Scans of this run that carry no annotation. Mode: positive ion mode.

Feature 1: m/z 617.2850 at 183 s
**vs [> 70 %]** 617.291
**m [10–30 %]** 265.114	266.144	268.165	359.237	416.142	489.148	491.093	504.290	509.119	522.741	599.147	600.147
**w [≤ 10 %]** 279.173	436.190	444.732	480.179	500.280

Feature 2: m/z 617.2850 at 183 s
**vs [> 70 %]** 172.063	599.138
**s [30–70 %]** 229.092	265.120	312.137	332.143	406.151	416.217	429.247	436.175	449.092	452.792	460.260	497.102	527.122	564.752	587.223	608.819

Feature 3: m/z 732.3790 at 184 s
**vs [> 70 %]** 732.389
**m [10–30 %]** 268.168	302.098	348.151	568.311	586.318	600.346
**w [≤ 10 %]** 197.141	216.098	234.112	286.179	353.221	428.225	430.188	499.307	500.275	515.285	715.385

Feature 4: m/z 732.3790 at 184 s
**vs [> 70 %]** 732.381
**m [10–30 %]** 441.718	515.285	568.310	586.310	586.330	600.337	715.349
**w [≤ 10 %]** 130.049	315.175	384.186	402.206	469.251	497.275	541.325	551.301	580.705	582.336

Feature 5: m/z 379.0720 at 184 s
**vs [> 70 %]** 264.187	362.207
**s [30–70 %]** 98.070	107.081	113.065	135.089	136.075	160.113	216.097	223.075	249.082	255.149	266.190	313.169	318.191	351.241	361.123	361.178

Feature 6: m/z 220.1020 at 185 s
**vs [> 70 %]** 160.114
**m [10–30 %]** 119.075	146.094	146.100	161.120	174.130
**w [≤ 10 %]** 118.064	118.077	121.092	132.085	138.100	144.080	145.089	147.102	159.105	162.088	184.114	204.113

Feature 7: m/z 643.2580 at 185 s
**vs [> 70 %]** 265.117	402.169
**s [30–70 %]** 257.130	643.264
**m [10–30 %]** 120.089	138.053	200.107	235.076	257.144	265.132	283.124	381.213	402.150	403.165	465.179	562.063	570.617	626.249

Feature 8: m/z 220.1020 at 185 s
**vs [> 70 %]** 160.113
**s [30–70 %]** 146.096
**m [10–30 %]** 118.062
**w [≤ 10 %]** 98.979	107.070	120.080	122.097	130.064	130.072	132.080	138.101	145.086	147.103	158.071	161.120	174.130	202.128	203.123

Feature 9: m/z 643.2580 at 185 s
**vs [> 70 %]** 402.166
**s [30–70 %]** 265.117
**m [10–30 %]** 120.082	139.069	257.136	266.130	384.157	389.217	462.136	622.962	643.252
**w [≤ 10 %]** 120.095	176.093	238.105	283.100	403.185	487.135	583.151

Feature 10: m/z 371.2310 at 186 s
**vs [> 70 %]** 114.093
**s [30–70 %]** 227.174
**m [10–30 %]** 131.119	210.147
**w [≤ 10 %]** 109.063	128.078	182.156	190.089	204.125	209.166	221.161	224.125	224.133	235.150	240.175	241.160	244.199	353.292

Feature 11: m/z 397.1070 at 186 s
**vs [> 70 %]** 105.034
**s [30–70 %]** 124.041	160.059	322.092
**m [10–30 %]** 106.034	118.050	150.056	159.087	160.079	200.051	200.061	264.086	264.104	269.071	280.166	280.177	361.172	380.207

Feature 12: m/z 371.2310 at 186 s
**vs [> 70 %]** 114.092
**s [30–70 %]** 114.098	210.148	227.176
**m [10–30 %]** 128.074	224.129	227.187
**w [≤ 10 %]** 96.081	96.088	102.056	115.091	134.097	182.157	188.147	204.060	210.198	224.122	228.176

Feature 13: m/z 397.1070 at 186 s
**vs [> 70 %]** 105.033
**s [30–70 %]** 105.039	200.057
**m [10–30 %]** 124.040	142.053	160.058	160.073	177.100	182.049	322.090
**w [≤ 10 %]** 77.038	114.051	116.039	124.073	136.083	201.065	279.167	351.202

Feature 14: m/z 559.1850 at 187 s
**vs [> 70 %]** 221.091
**m [10–30 %]** 120.079	120.087	146.058	158.040
**w [≤ 10 %]** 84.088	130.051	158.055	222.095	259.106	260.210	272.168	282.117	303.088	378.135	471.314	484.212	508.706

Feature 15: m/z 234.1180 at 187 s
**vs [> 70 %]** 159.104	188.145
**s [30–70 %]** 146.096	152.071	160.112	189.147
**m [10–30 %]** 123.092	132.082	134.064	134.095	159.099	162.095	172.112	173.121	174.104	177.068	188.114	190.087

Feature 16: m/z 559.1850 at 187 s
**vs [> 70 %]** 221.093
**s [30–70 %]** 120.082
**m [10–30 %]** 177.099
**w [≤ 10 %]** 114.058	158.045	252.126	253.102	259.099	277.123	285.090	303.099	316.181	341.002	367.116	378.131	508.250	542.163	544.217

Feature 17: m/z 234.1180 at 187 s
**vs [> 70 %]** 188.145
**s [30–70 %]** 152.075	159.103	160.114
**m [10–30 %]** 85.032	91.055	112.112	121.095	156.092	157.088	158.100	159.114	161.085	162.096	188.111	216.141
**w [≤ 10 %]** 110.074	174.130

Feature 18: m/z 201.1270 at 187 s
**vs [> 70 %]** 175.031
**s [30–70 %]** 131.061
**m [10–30 %]** 55.054	92.056	110.983	112.112	124.906	131.071	132.070	143.062	146.063	155.065	158.097	158.111	160.041	171.087	174.077	187.127

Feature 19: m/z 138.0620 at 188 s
**vs [> 70 %]** 121.087
**s [30–70 %]** 120.081	121.096
**m [10–30 %]** 79.054	106.069
**w [≤ 10 %]** 77.037	80.065	94.064	94.071	95.077	119.943	122.093

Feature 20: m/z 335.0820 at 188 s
**vs [> 70 %]** 184.134
**s [30–70 %]** 131.055	157.088	182.155	184.141
**m [10–30 %]** 118.068	125.065	132.103	148.080	166.131	187.102	212.100	213.102	233.064	245.080	258.103	263.082	292.211

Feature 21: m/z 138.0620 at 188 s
**vs [> 70 %]** 121.089
**s [30–70 %]** 120.081
**m [10–30 %]** 106.065
**w [≤ 10 %]** 77.043	79.053	122.092

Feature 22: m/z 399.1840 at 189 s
**vs [> 70 %]** 184.074
**m [10–30 %]** 104.104	104.112	124.113	129.104	149.017	183.115	191.085	198.028	203.108	222.150	240.152	240.164	241.166	283.166	323.160	336.158	342.194

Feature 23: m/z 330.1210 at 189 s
**vs [> 70 %]** 224.070
**s [30–70 %]** 120.081
**m [10–30 %]** 72.049	85.071	97.069	102.062	110.079	112.111	123.084	125.095	146.059	152.077	158.120	159.121	179.120	183.034	195.072	253.174

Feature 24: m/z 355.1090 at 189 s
**vs [> 70 %]** 236.141	254.151
**s [30–70 %]** 109.064	110.073	114.092	122.069	122.078	142.122	173.101	192.153	211.103	226.136	296.066
**m [10–30 %]** 160.068	167.116	176.042	220.091	224.103

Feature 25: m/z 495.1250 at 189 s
**vs [> 70 %]** 331.095	331.112
**s [30–70 %]** 120.084	245.188	320.115	326.670	332.121	349.093	370.078
**m [10–30 %]** 123.082	146.057	156.083	173.100	187.114	233.062	258.227	280.076	379.120

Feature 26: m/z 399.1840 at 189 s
**vs [> 70 %]** 184.076
**s [30–70 %]** 104.108
**m [10–30 %]** 124.116	134.105	151.082	181.003	210.124	217.120	222.148	222.160	224.109	233.120	254.097	271.156	278.176	283.170	342.189	353.172

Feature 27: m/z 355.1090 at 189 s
**vs [> 70 %]** 236.137	254.152
**s [30–70 %]** 112.112	122.070	132.088	136.088	145.069
**m [10–30 %]** 74.029	107.052	114.097	130.052	180.149	193.085	194.120	208.105	267.136	278.121	305.091

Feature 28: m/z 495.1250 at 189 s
**vs [> 70 %]** 331.099	331.116	349.082	360.990
**s [30–70 %]** 139.055	156.081	162.095	230.086	231.130	305.165	318.192	322.140	329.155	420.278	425.224	433.240	441.703	478.068

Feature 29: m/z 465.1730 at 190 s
**vs [> 70 %]** 393.248
**m [10–30 %]** 145.052	405.241	408.287	409.260
**w [≤ 10 %]** 84.081	112.088	214.132	242.194	245.091	270.135	316.125	394.246	394.266	405.258	407.187	407.220	448.137

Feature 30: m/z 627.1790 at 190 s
**vs [> 70 %]** 481.139
**s [30–70 %]** 411.224	465.105	609.184
**m [10–30 %]** 189.106	217.096	301.073	319.086	412.229	463.129	464.138	482.157
**w [≤ 10 %]** 294.189	303.048	465.083	496.147	592.315	609.217

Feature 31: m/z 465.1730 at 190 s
**vs [> 70 %]** 393.249
**s [30–70 %]** 405.249
**m [10–30 %]** 104.057	141.071	160.075	248.161	394.250	424.051
**w [≤ 10 %]** 252.100	254.120	279.106	294.139	303.051	303.196	333.114	338.170	394.264	407.187

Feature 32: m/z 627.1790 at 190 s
**vs [> 70 %]** 481.138
**s [30–70 %]** 609.188
**m [10–30 %]** 301.076	303.050	319.077	411.221	463.122	464.131	465.101	482.132
**w [≤ 10 %]** 96.064	147.111	302.082	319.102	394.218	411.233	466.101	466.119

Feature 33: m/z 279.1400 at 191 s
**vs [> 70 %]** 201.046
**m [10–30 %]** 86.097
**w [≤ 10 %]** 91.054	120.083	123.000	146.062	146.096	173.065	180.097	190.162	202.041	202.052	207.109	220.133	234.159	244.140	262.145	263.155

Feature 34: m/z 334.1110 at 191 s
**vs [> 70 %]** 156.082
**s [30–70 %]** 147.076
**m [10–30 %]** 130.052	130.066	144.067	157.082	213.101	259.109
**w [≤ 10 %]** 100.045	118.052	118.067	147.089	157.075	174.077	189.095	195.094	196.141	213.113

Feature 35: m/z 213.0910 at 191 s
**vs [> 70 %]** 143.061
**s [30–70 %]** 167.062
**m [10–30 %]** 79.057	81.070	91.064	93.069	94.077	97.041	110.063	120.081	134.096	135.086	150.140	168.092	179.101	195.090	198.097	199.103

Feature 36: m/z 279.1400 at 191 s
**vs [> 70 %]** 201.047
**m [10–30 %]** 86.098
**w [≤ 10 %]** 120.082	120.088	136.076	146.097	150.100	173.057	173.129	174.147	175.157	198.114	202.048	218.158	220.129	234.151	234.160	262.149

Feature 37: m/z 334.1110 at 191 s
**vs [> 70 %]** 156.082
**m [10–30 %]** 130.053	130.065	147.077	213.103
**w [≤ 10 %]** 72.044	118.068	130.075	144.064	144.072	157.087	175.084	175.094	195.093	196.134	241.099	259.103	259.117

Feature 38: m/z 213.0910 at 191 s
**vs [> 70 %]** 143.062	167.062
**m [10–30 %]** 70.069	71.089	79.053	79.061	93.071	108.077	116.053	117.069	124.111	140.049	143.075	168.067	170.063	171.103	185.113	199.104

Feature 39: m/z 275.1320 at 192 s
**vs [> 70 %]** 154.123
**s [30–70 %]** 200.127
**m [10–30 %]** 76.050	112.052	124.111	154.134	160.069	200.139	218.122
**w [≤ 10 %]** 69.069	82.069	96.062	97.066	99.084	118.051	130.063	160.077	177.099

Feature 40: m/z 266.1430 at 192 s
**vs [> 70 %]** 91.055	121.064	124.075	152.070	152.078
**s [30–70 %]** 81.077	93.068	108.083	122.098	124.081	133.108	134.101	144.107	150.092	164.120	177.144	206.154	248.160

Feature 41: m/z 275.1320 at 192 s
**vs [> 70 %]** 154.124
**s [30–70 %]** 200.130
**m [10–30 %]** 73.069	76.054	115.077	118.049	124.112	124.118	148.993	200.138	201.128	201.140
**w [≤ 10 %]** 69.073	98.105	127.057	160.069	192.174	194.082

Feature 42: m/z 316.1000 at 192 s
**vs [> 70 %]** 143.082
**m [10–30 %]** 85.043	130.064
**w [≤ 10 %]** 76.060	99.091	107.086	121.089	125.094	142.064	168.139	169.075	183.082	193.035	211.008	220.133	235.077	259.111	299.182

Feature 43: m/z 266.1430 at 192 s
**vs [> 70 %]** 152.077
**s [30–70 %]** 124.076	139.074	140.084	152.066	166.089	188.143
**m [10–30 %]** 119.088	124.115	126.132	148.106	150.068	150.092	153.068	159.099	207.150	248.131	248.171

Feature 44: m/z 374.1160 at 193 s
**vs [> 70 %]** 177.056
**m [10–30 %]** 145.029	178.057
**w [≤ 10 %]** 118.060	118.067	123.085	145.053	147.067	166.068	174.055	198.093	207.007	242.108	243.152

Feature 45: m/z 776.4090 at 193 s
**vs [> 70 %]** 776.414
**s [30–70 %]** 559.311	630.351
**m [10–30 %]** 135.087	446.226	523.293	560.314	594.332	750.436
**w [≤ 10 %]** 329.150	331.203	482.267	541.301	559.139	595.320	618.337	630.377	631.345

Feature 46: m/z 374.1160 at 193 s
**vs [> 70 %]** 177.057
**m [10–30 %]** 119.070	145.026	145.037
**w [≤ 10 %]** 85.031	91.056	112.112	118.068	119.078	146.034	174.068	175.057	175.064	178.061	195.070	215.116	315.109	357.169

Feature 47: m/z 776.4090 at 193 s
**vs [> 70 %]** 776.419
**s [30–70 %]** 630.342
**m [10–30 %]** 147.079	411.219	425.175	428.209	541.304	559.302	600.180	603.275	612.323
**w [≤ 10 %]** 233.132	331.206	446.223	470.268	631.373	685.209	722.882

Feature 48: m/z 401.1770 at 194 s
**vs [> 70 %]** 238.155	264.136	282.145	300.153
**s [30–70 %]** 184.074	220.147	300.164
**m [10–30 %]** 86.098	104.109	110.071	120.081	136.055	143.109	169.084	206.123	218.129	236.145	384.203

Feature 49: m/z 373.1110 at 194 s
**vs [> 70 %]** 118.066	174.059
**s [30–70 %]** 120.080	146.060	165.054
**m [10–30 %]** 91.052	91.056	120.087	123.083	136.079	145.026	147.044	161.090	174.052	174.075	177.056	255.093	338.180

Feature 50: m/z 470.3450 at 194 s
**vs [> 70 %]** 227.176
**s [30–70 %]** 116.088	212.112	213.208	244.203	454.347
**m [10–30 %]** 128.070	152.075	223.154	283.129	308.224	322.253	323.107	407.180	428.202	442.311	453.351	470.341

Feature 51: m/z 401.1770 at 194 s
**vs [> 70 %]** 238.158	300.157
**s [30–70 %]** 184.076	282.153
**m [10–30 %]** 104.107	110.070	160.077	218.125	220.149	236.135	239.165	246.118	254.146	264.131	282.125	284.171	356.179	383.210

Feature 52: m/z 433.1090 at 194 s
**vs [> 70 %]** 127.041
**m [10–30 %]** 110.080	289.117	371.175	373.150
**w [≤ 10 %]** 86.102	100.114	174.150	186.069	241.081	272.056	273.085	326.149	335.176	345.172	362.073	415.172	416.164

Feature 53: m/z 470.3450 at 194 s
**vs [> 70 %]** 453.350
**s [30–70 %]** 100.114	114.090	114.096	128.070	140.115	184.075	227.176	244.204	265.124	326.288	343.310	452.363
**m [10–30 %]** 162.073	278.153	343.325	435.314	453.230

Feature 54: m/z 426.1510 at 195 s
**vs [> 70 %]** 114.055
**m [10–30 %]** 91.055	109.030	174.075	204.101
**w [≤ 10 %]** 91.064	116.089	131.092	144.101	144.108	154.048	178.099	232.143	254.114	293.117	300.110	318.116	380.147

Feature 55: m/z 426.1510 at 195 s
**vs [> 70 %]** 114.057
**s [30–70 %]** 426.147
**m [10–30 %]** 84.081	84.089	85.032	128.070	145.053	174.079	177.096	204.101	205.106	254.117	288.141	302.083	331.173	334.144	380.157
**w [≤ 10 %]** 279.181

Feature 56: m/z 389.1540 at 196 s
**vs [> 70 %]** 114.087	114.096	120.080	177.094	198.105	215.057	215.098	215.119
**s [30–70 %]** 118.063	119.069	157.071	165.028	174.139	208.140	264.088	270.201	275.188	294.097

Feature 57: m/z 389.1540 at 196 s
**vs [> 70 %]** 135.081	214.145	228.128	345.163
**s [30–70 %]** 84.045	93.072	95.090	102.055	119.091	126.099	148.061	158.087	161.120	164.116	175.081	238.151	264.207	372.156

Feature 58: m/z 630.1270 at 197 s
**vs [> 70 %]** 355.031
**s [30–70 %]** 501.104
**m [10–30 %]** 356.034
**w [≤ 10 %]** 130.048	130.057	180.028	260.992	356.022	398.074	399.072	407.061	502.103	502.128	516.757	527.124	555.104	600.791	616.122

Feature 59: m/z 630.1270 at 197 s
**vs [> 70 %]** 355.031
**m [10–30 %]** 229.129	356.035	398.076	501.097	501.130	502.109	613.195
**w [≤ 10 %]** 180.022	229.117	260.988	265.121	340.209	352.157	495.236	508.279	555.113	586.256

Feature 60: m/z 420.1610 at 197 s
**vs [> 70 %]** 91.052	91.058
**s [30–70 %]** 85.030	115.040	118.056	120.080	160.075	165.055	174.148	177.113	193.050	261.051	288.162	289.954	300.087	315.173	317.138	347.083

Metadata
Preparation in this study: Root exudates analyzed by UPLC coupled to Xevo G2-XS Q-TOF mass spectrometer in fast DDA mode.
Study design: Root exudates of about 19 cover crop species were profiled by untapped LC-MS/MS in data-dependent acquisition mode. Each species has about three replicates, alongside pooled QC and blank samples. The design supports comparing exudate profiles between species.
Sample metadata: run type: pooled QC
Project: CoverCrop RootExudates LCMS/MS DDA
